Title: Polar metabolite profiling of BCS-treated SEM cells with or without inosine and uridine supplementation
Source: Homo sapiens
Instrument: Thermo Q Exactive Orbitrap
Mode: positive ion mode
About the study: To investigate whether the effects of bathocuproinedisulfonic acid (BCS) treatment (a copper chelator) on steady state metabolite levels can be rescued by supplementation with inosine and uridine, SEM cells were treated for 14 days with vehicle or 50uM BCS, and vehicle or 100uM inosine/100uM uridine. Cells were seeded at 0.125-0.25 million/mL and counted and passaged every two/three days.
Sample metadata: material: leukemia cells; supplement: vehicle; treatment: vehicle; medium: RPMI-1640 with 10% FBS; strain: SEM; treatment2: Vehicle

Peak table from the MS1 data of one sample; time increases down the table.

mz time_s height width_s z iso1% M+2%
297.021 598 1.6e5 12 - - -
449.034 598 1.1e5 8 - - -
242.175 598 6.8e4 6 - - -
261.071 599 6.4e5 19 - - -
252.993 599 5.0e5 16 - - -
182.045 599 3.4e5 14 - - -
273.036 599 2.9e5 17 - - -
489.085 599 2.3e5 47 - - -
291.082 599 2.3e5 23 - - -
184.139 599 2.1e5 28 - - -
287.038 599 1.9e5 28 - - -
379.086 599 1.6e5 24 - - -
306.053 599 9.5e4 14 - - -
144.029 599 7.4e4 22 - - -
393.102 600 5.2e5 19 1 12 -
200.055 600 3.7e5 12 - - -
227.055 600 3.4e5 13 - - -
167.082 600 2.0e5 6 - - -
246.060 600 1.9e5 56 - - -
681.481 600 8.0e4 12 - - -
332.061 600 7.8e4 9 - - -
310.310 600 7.4e4 19 - - -
189.039 600 7.4e4 10 - - -
365.082 601 7.9e5 7 - - -
322.076 601 7.8e5 5 - - -
277.103 601 7.3e5 8 - - -
304.066 601 7.3e5 12 - - -
303.082 601 7.0e5 9 - - -
232.081 601 6.7e5 5 - - -
319.077 601 6.5e5 12 - - -
275.087 601 6.3e5 5 - - -
260.076 601 5.5e5 15 - - -
294.081 601 4.8e5 30 - - -
276.071 601 4.7e5 6 - - -
340.087 601 4.5e5 24 - - -
324.092 601 4.4e5 5 - - -
249.108 601 4.1e5 9 - - -
295.113 601 3.8e5 8 - - -
339.103 601 3.6e5 12 - - -
348.055 601 3.6e5 15 - - -
213.087 601 3.4e5 7 - - -
366.065 601 3.2e5 5 - - -
444.079 601 2.6e5 5 - - -
184.008 601 2.5e5 23 - - -
185.092 601 2.4e5 8 - - -
312.092 601 2.2e5 52 - - -
201.039 601 2.1e5 17 - - -
214.071 601 2.1e5 6 - - -
368.082 601 2.0e5 13 - - -
242.066 601 2.0e5 15 - - -
271.044 601 2.0e5 23 - - -
347.071 601 1.9e5 6 - - -
405.113 601 1.9e5 33 - - -
258.060 601 1.9e5 23 - - -
204.087 601 1.5e5 13 - - -
286.055 601 1.5e5 14 - - -
228.050 601 1.1e5 22 - - -
424.108 601 1.1e5 40 - - -
408.113 601 1.1e5 42 - - -
97.027 601 1.1e5 26 - - -
196.060 601 1.0e5 21 - - -
113.023 601 9.3e4 22 - - -
268.967 601 8.9e4 13 - - -
147.029 601 8.6e4 20 - - -
215.066 601 7.5e4 9 - - -
128.107 601 6.7e4 24 - - -
186.124 601 6.3e4 8 - - -
305.050 602 6.5e5 22 - - -
259.044 602 6.0e5 14 - - -
249.060 602 3.6e5 16 - - -
469.000 602 2.4e5 10 - - -
213.039 602 1.9e5 14 - - -
611.025 602 1.2e5 12 - - -
411.113 602 1.2e5 16 - - -
452.103 602 9.5e4 26 - - -
407.081 602 9.3e4 9 - - -
171.005 602 9.1e4 19 - - -
315.174 602 8.2e4 160 - - -
139.039 602 8.1e4 13 - - -
137.023 602 7.5e4 8 - - -
458.113 602 7.3e4 19 - - -
213.123 602 6.8e4 22 - - -
308.069 602 5.6e4 10 - - -
275.039 604 7.0e5 15 1 15 -
589.044 604 5.1e5 10 - - -
219.050 604 4.9e5 12 - - -
363.091 604 4.4e5 30 - - -
190.035 604 3.8e5 81 - - -
343.106 604 2.0e5 17 - - -
426.068 604 2.0e5 22 - - -
274.055 604 1.6e5 24 - - -
458.022 604 1.5e5 12 - - -
345.081 604 1.2e5 30 - - -
448.022 604 1.1e5 10 - - -
225.039 604 1.1e5 17 - - -
229.034 604 7.4e4 12 - - -
814.629 604 7.0e4 24 - - -
441.066 605 4.2e5 17 - - -
279.071 605 3.2e5 27 - - -
243.050 605 1.9e5 20 - - -
476.033 605 1.1e5 9 - - -
173.044 605 9.7e4 15 - - -
172.116 605 8.3e4 78 - - -
461.996 605 7.3e4 7 - - -
439.020 605 6.4e4 8 - - -
158.154 606 5.5e5 230 - - -
261.060 606 4.5e5 26 - - -
335.058 606 4.2e5 14 - - -
167.034 606 1.9e5 19 - - -
567.061 606 1.8e5 14 - - -
184.084 606 1.4e5 15 - - -
426.990 606 1.3e5 12 - - -
334.076 606 1.1e5 10 - - -
207.061 606 8.4e4 31 - - -
183.029 606 7.9e4 14 - - -
300.092 606 7.9e4 10 - - -
127.050 606 7.3e4 10 - - -
213.094 606 5.2e4 9 - - -
759.974 607 2.6e5 34 1 35 -
330.102 607 2.2e5 13 - - -
165.051 607 1.8e5 26 - - -
200.040 607 1.5e5 21 - - -
420.319 607 1.2e5 184 - - -
438.095 607 1.1e5 29 - - -
265.055 607 1.0e5 15 - - -
182.081 607 8.5e4 57 - - -
157.013 607 7.7e4 14 - - -
124.024 607 7.3e4 13 - - -
295.065 608 2.2e5 13 - - -
627.948 608 1.4e5 21 - - -
291.032 608 1.1e5 31 - - -
233.065 608 1.1e5 35 - - -
381.102 608 9.9e4 58 - - -
337.171 608 9.8e4 14 - - -
214.099 608 9.5e4 117 - - -
280.100 608 7.6e4 23 - - -
191.019 609 1.6e5 20 - - -
155.034 609 1.4e5 21 - - -
333.093 609 1.2e5 10 - - -
506.257 609 8.6e4 41 - - -
570.457 609 8.3e4 10 - - -
393.290 609 7.5e4 13 - - -
328.109 609 6.3e4 21 - - -
484.129 611 1.8e5 40 - - -
286.076 611 1.5e5 20 - - -
231.050 611 1.1e5 27 - - -
81.998 611 9.8e4 14 - - -
358.367 611 8.9e4 92 - - -
429.039 611 7.9e4 27 - - -
200.128 611 6.2e4 10 - - -
227.128 611 5.6e4 10 - - -
508.042 612 1.1e5 20 - - -
508.034 612 9.0e4 12 - - -
403.118 612 7.2e4 15 - - -
81.045 612 6.7e4 6 - - -
160.097 612 6.6e4 80 - - -
130.123 613 9.5e4 49 - - -
106.086 613 7.4e4 20 - - -
400.305 613 7.4e4 20 - - -
547.000 614 1.9e5 19 - - -
137.065 614 1.6e5 17 - - -
567.969 614 9.0e4 22 - - -
386.049 614 7.3e4 14 - - -
525.030 614 7.2e4 14 - - -
140.034 614 7.1e4 16 - - -
102.128 615 6.6e5 162 - - -
232.081 615 6.2e5 5 - - -
239.066 615 6.0e5 6 - - -
275.087 615 5.7e5 6 - - -
277.102 615 5.5e5 5 - - -
249.108 615 4.9e5 7 - - -
319.077 615 4.6e5 6 - - -
213.087 615 4.4e5 6 - - -
185.092 615 3.6e5 6 - - -
184.066 615 3.6e5 28 - - -
288.071 615 2.7e5 6 - - -
364.067 615 2.6e5 14 - - -
195.076 615 2.2e5 8 - - -
404.060 615 1.4e5 16 - - -
279.090 615 1.3e5 13 - - -
203.066 615 1.2e5 21 - - -
129.066 615 1.2e5 36 - - -
155.045 615 1.1e5 14 - - -
436.108 615 1.1e5 7 - - -
241.067 615 9.7e4 17 - - -
349.074 615 8.6e4 53 - - -
388.253 615 8.3e4 19 - - -
560.925 615 7.8e4 20 - - -
218.047 615 7.6e4 9 - - -
384.295 615 7.6e4 10 - - -
142.086 615 7.2e4 9 - - -
432.280 615 6.9e4 12 - - -
147.080 615 6.3e4 13 - - -
303.047 616 1.5e5 22 - - -
399.104 616 9.8e4 12 - - -
280.162 616 9.8e4 202 - - -
350.326 616 7.3e4 148 - - -
502.243 616 6.5e4 14 - - -
254.108 616 6.2e4 13 - - -
601.951 616 5.7e4 9 - - -
381.082 618 5.8e5 23 - - -
589.009 618 1.4e5 15 - - -
280.066 618 1.4e5 16 - - -
398.073 618 1.2e5 23 - - -
310.076 618 1.0e5 27 - - -
545.959 618 9.8e4 20 - - -
183.102 618 7.2e4 105 - - -
293.050 618 6.9e4 14 - - -
124.039 618 5.1e4 12 - - -
348.070 619 5.6e5 40 - - -
184.066 619 3.0e5 26 - - -
116.034 619 2.2e5 14 - - -
551.954 619 1.6e5 26 - - -
294.115 619 6.4e4 21 - - -
419.113 619 6.0e4 6 - - -
88.039 620 3.4e5 15 - - -
328.087 620 2.4e5 16 - - -
156.029 620 1.4e5 71 - - -
131.045 620 9.9e4 12 - - -
152.071 620 8.1e4 16 - - -
386.037 620 6.4e4 19 - - -
213.094 620 5.6e4 19 - - -
243.026 621 1.3e5 16 - - -
74.024 621 1.3e5 13 - - -
292.066 621 7.0e4 19 - - -
247.088 621 5.9e4 13 - - -
215.007 622 1.3e5 12 - - -
212.085 622 9.0e4 104 - - -
706.012 622 8.4e4 9 - - -
447.346 622 6.5e4 122 - - -
353.094 622 6.3e4 6 - - -
774.635 622 5.3e4 13 - - -
260.197 623 7.9e4 21 - - -
168.065 623 5.4e4 10 - - -
239.066 625 6.9e5 5 - - -
232.081 625 5.3e5 5 - - -
275.087 625 4.8e5 6 - - -
319.077 625 4.8e5 8 - - -
257.076 625 4.7e5 5 - - -
303.082 625 4.4e5 6 - - -
249.108 625 4.2e5 9 - - -
744.082 625 9.7e4 9 - - -
436.108 625 7.1e4 8 - - -
264.047 625 7.0e4 9 - - -
154.074 625 6.9e4 10 - - -
502.244 625 6.6e4 111 - - -
144.138 625 6.2e4 13 - - -
304.033 625 5.7e4 6 - - -
395.997 625 5.3e4 15 - - -
391.044 626 2.0e5 23 - - -
205.082 626 1.2e5 12 - - -
485.053 626 7.0e4 14 - - -
118.065 626 5.7e4 74 - - -
375.114 627 3.2e5 14 - - -
319.113 627 2.9e5 15 - - -
387.033 627 2.6e5 22 - - -
529.989 627 1.5e5 26 - - -
463.070 627 1.0e5 41 - - -
172.060 627 1.0e5 18 - - -
166.086 627 9.0e4 130 - - -
216.196 627 7.8e4 19 - - -
353.324 627 6.5e4 104 - - -
322.295 627 5.7e4 10 - - -
117.102 627 5.4e4 32 - - -
81.045 628 7.6e4 198 - - -
134.118 628 6.2e4 22 - - -
403.028 628 5.9e4 12 - - -
249.071 629 1.2e5 35 - - -
106.086 629 8.4e4 78 - - -
400.305 629 8.1e4 94 - - -
308.069 629 7.7e4 13 - - -
196.061 629 6.5e4 14 - - -
384.295 629 6.2e4 145 - - -
452.103 629 5.5e4 10 - - -
360.113 630 7.7e5 16 1 11 27
381.042 630 2.3e5 15 - - -
524.125 630 7.8e4 18 - - -
310.310 630 7.6e4 19 - - -
286.249 630 6.5e4 7 - - -
228.123 630 5.8e4 16 - - -
375.053 632 7.0e4 12 - - -
475.069 634 1.5e5 22 - - -
158.045 634 1.4e5 16 - - -
329.047 634 9.5e4 35 - - -
350.156 634 8.7e4 13 - - -
469.000 634 8.3e4 32 - - -
752.512 634 6.4e4 15 - - -
254.084 634 5.8e4 9 - - -
247.088 634 5.3e4 9 - - -
470.114 635 1.5e5 25 - - -
386.092 635 9.6e4 38 - - -
463.996 635 8.5e4 21 - - -
452.151 635 8.1e4 12 - - -
435.075 635 6.7e4 16 - - -
343.053 636 5.4e5 15 1 15 -
287.087 636 2.0e5 16 - - -
631.169 636 1.8e5 12 - - -
484.276 636 1.8e5 16 - - -
269.076 636 7.1e4 7 - - -
245.077 636 5.6e4 7 - - -
173.132 636 5.1e4 9 - - -
363.150 637 1.8e5 14 - - -
112.087 637 6.4e4 18 - - -
435.219 637 6.1e4 15 - - -
383.217 637 5.9e4 11 - - -
337.329 637 5.6e4 11 - - -
396.198 637 5.5e4 16 - - -
446.022 639 2.3e5 27 - - -
196.982 639 8.1e4 28 - - -
438.220 639 6.1e4 133 - - -
131.034 639 5.8e4 13 - - -
323.061 639 4.9e4 9 - - -
452.103 639 4.7e4 9 - - -
282.116 639 4.2e4 14 - - -
181.008 640 6.0e5 32 - - -
88.112 640 2.7e5 127 - - -
404.025 640 1.5e5 26 - - -
265.055 640 6.8e4 12 - - -
412.962 640 5.8e4 15 - - -
304.033 640 5.6e4 22 - - -
447.018 641 8.4e5 30 1 13 -
445.383 641 1.1e5 258 - - -
404.103 641 7.2e4 14 - - -
290.145 641 7.1e4 15 - - -
159.157 641 5.4e4 13 - - -
152.071 641 4.6e4 11 - - -
246.985 642 7.7e5 58 1 8 8
482.997 642 1.9e5 32 - - -
334.984 642 1.2e5 29 - - -
461.996 642 1.2e5 29 - - -
329.032 642 7.3e4 26 - - -
814.629 642 6.0e4 16 - - -
331.002 642 5.7e4 15 - - -
212.106 642 5.2e4 8 - - -
199.169 642 4.4e4 11 - - -
231.097 643 2.4e5 9 - - -
249.108 643 1.3e5 9 - - -
560.126 643 8.6e4 26 - - -
408.006 643 8.0e4 22 - - -
525.089 643 6.6e4 12 - - -
158.081 643 5.5e4 11 - - -
254.108 643 5.3e4 9 - - -
180.102 643 5.0e4 14 - - -
415.028 644 1.2e5 18 - - -
299.037 644 7.9e4 20 - - -
542.116 644 7.6e4 25 - - -
146.165 644 7.2e4 42 - - -
268.967 644 6.8e4 34 - - -
148.080 644 6.8e4 21 - - -
162.998 644 5.3e4 11 - - -
462.992 646 4.4e5 27 - - -
330.029 646 3.1e5 28 - - -
431.079 646 6.9e4 42 - - -
614.482 646 5.0e4 14 - - -
333.042 647 4.2e5 44 - - -
354.083 647 8.9e4 21 - - -
409.059 647 8.2e4 14 - - -
375.053 647 5.3e4 7 - - -
291.082 647 5.2e4 8 - - -
488.124 647 5.0e4 16 - - -
379.027 647 4.9e4 29 - - -
238.038 648 1.8e5 15 - - -
340.079 648 1.4e5 11 - - -
105.110 648 4.8e4 14 - - -
442.037 649 8.9e4 144 - - -
506.257 649 5.8e4 108 - - -
343.084 649 5.7e4 5 - - -
392.062 650 9.5e4 33 - - -
447.074 650 7.5e4 38 - - -
417.064 650 6.0e4 20 - - -
154.086 650 5.8e4 108 - - -
236.057 650 5.8e4 11 - - -
227.164 650 4.2e4 13 - - -
291.032 651 3.2e5 15 - - -
303.032 651 2.5e5 16 - - -
328.087 651 2.3e5 15 - - -
184.067 651 1.5e5 25 - - -
444.079 651 1.3e5 13 - - -
449.034 651 1.1e5 14 - - -
349.016 651 7.8e4 27 - - -
264.054 651 5.9e4 24 - - -
207.061 651 5.5e4 46 - - -
454.119 651 5.4e4 12 - - -
267.083 651 5.3e4 43 - - -
258.061 651 5.2e4 21 - - -
127.050 651 4.8e4 20 - - -
307.006 651 4.3e4 7 - - -
746.098 653 2.9e5 16 1 30 -
477.085 653 2.7e5 28 1 27 -
740.010 653 1.1e5 15 - - -
359.058 653 9.3e4 51 - - -
445.110 653 8.6e4 32 - - -
472.048 653 6.5e4 20 - - -
681.482 653 5.9e4 113 - - -
351.053 653 5.8e4 11 - - -
337.329 653 5.5e4 68 - - -
372.942 653 4.7e4 14 - - -
427.100 654 2.3e5 26 - - -
338.071 654 2.1e5 29 - - -
432.055 654 1.5e5 16 - - -
